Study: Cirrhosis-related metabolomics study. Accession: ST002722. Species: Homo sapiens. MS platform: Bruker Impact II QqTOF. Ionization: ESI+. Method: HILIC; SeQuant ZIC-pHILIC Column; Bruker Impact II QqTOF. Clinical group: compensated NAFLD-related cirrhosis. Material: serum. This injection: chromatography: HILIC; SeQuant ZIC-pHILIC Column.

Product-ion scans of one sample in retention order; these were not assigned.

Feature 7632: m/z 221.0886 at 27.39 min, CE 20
[[98.975, 1.000]]

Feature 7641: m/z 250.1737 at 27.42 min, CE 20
[[250.178, 1.000]]

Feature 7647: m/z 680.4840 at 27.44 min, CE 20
[[663.456, 1.000] [664.455, 0.508] [665.466, 0.192]]

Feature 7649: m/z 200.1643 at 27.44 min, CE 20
[[95.085, 0.555] [101.008, 1.000] [119.019, 0.476] [137.029, 0.489]]

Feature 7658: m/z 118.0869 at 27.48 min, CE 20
[[118.085, 1.000]]

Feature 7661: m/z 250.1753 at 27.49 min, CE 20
[[250.178, 1.000]]

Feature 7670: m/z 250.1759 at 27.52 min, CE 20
[[149.024, 0.610] [250.176, 1.000]]

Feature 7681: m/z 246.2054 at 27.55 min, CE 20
[[246.205, 1.000]]

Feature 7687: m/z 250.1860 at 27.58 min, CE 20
[[250.179, 1.000]]

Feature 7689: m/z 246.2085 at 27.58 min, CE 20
[[246.206, 1.000]]

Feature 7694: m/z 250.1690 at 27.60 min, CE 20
[[250.178, 1.000]]

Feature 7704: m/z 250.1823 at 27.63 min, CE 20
[[250.177, 1.000]]

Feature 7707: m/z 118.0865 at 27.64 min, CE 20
[[72.081, 0.698] [118.086, 1.000]]

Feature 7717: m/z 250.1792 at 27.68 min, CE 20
[[250.177, 1.000]]

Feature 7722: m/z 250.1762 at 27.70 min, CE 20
[[250.176, 1.000]]

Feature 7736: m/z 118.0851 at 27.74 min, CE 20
[[118.086, 1.000]]

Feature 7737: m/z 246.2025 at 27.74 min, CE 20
[[246.205, 1.000]]

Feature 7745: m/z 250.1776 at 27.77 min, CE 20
[[250.177, 1.000]]

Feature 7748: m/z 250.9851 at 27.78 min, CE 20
[[250.177, 1.000]]

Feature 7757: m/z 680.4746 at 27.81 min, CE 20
[[663.455, 1.000] [664.453, 0.348]]

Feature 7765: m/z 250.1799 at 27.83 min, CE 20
[[250.176, 1.000]]

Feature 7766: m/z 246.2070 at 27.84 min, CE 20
[[246.205, 1.000]]

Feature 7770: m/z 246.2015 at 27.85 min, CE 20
[[81.070, 0.554] [246.205, 1.000]]

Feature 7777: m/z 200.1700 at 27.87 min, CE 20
[[81.070, 1.000]]

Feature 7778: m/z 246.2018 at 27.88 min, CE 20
[[246.205, 1.000]]

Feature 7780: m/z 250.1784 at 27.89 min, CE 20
[[250.180, 1.000]]

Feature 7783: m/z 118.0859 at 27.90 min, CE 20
[[118.086, 1.000]]

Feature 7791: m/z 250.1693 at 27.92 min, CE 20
[[250.176, 1.000]]

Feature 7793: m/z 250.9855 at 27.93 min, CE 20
[[250.177, 1.000]]

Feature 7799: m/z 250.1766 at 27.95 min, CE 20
[[250.178, 1.000]]

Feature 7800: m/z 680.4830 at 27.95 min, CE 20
[[663.451, 1.000] [664.457, 0.415]]

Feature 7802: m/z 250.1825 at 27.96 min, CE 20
[[250.178, 1.000]]

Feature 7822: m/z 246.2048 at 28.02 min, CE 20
[[246.206, 1.000]]

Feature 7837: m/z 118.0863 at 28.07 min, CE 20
[[72.080, 1.000]]

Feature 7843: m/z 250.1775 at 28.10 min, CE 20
[[250.178, 1.000]]

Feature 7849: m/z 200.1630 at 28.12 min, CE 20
[[95.086, 1.000]]

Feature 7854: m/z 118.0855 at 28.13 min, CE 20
[[118.087, 1.000]]

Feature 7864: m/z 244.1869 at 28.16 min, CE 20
[[81.069, 1.000]]

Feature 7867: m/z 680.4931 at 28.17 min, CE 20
[[663.452, 1.000] [664.455, 0.544]]

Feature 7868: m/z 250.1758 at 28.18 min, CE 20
[[250.178, 1.000]]

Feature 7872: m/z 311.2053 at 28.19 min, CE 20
[[91.055, 1.000]]

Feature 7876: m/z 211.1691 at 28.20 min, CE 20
[[95.085, 1.000]]

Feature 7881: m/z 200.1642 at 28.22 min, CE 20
[[81.070, 1.000]]

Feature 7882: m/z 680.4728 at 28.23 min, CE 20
[[663.454, 1.000] [664.458, 0.432] [665.464, 0.206]]

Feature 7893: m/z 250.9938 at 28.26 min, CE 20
[[223.975, 1.000]]

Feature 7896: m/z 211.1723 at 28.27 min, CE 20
[[95.085, 1.000]]

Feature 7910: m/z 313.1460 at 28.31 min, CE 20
[[91.055, 1.000]]

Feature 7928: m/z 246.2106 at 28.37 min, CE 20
[[246.205, 1.000]]

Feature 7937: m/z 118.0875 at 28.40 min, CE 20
[[72.080, 0.941] [118.085, 1.000]]

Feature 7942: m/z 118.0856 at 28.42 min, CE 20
[[72.081, 1.000]]

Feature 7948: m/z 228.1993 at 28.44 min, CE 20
[[67.054, 0.592] [69.070, 0.375] [81.070, 0.516] [83.085, 0.560] [95.086, 1.000] [97.102, 0.381] [109.102, 0.664] [175.151, 0.319]]

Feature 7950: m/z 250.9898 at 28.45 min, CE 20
[[241.987, 1.000]]

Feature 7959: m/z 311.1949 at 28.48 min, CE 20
[[91.054, 1.000]]

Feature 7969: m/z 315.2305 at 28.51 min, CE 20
[[91.054, 1.000] [315.231, 0.572]]

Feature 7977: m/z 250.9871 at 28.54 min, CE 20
[[196.964, 0.577] [223.976, 1.000] [241.987, 0.594]]

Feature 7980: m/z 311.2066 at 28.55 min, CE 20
[[91.054, 1.000]]

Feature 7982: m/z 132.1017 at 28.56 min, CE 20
[[73.065, 1.000]]

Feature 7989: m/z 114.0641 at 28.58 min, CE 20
[[114.066, 1.000]]

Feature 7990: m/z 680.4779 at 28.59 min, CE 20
[[607.384, 0.336] [663.454, 1.000] [664.460, 0.635]]

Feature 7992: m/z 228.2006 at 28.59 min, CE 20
[[67.054, 0.523] [81.070, 0.799] [95.085, 1.000] [109.102, 0.834]]
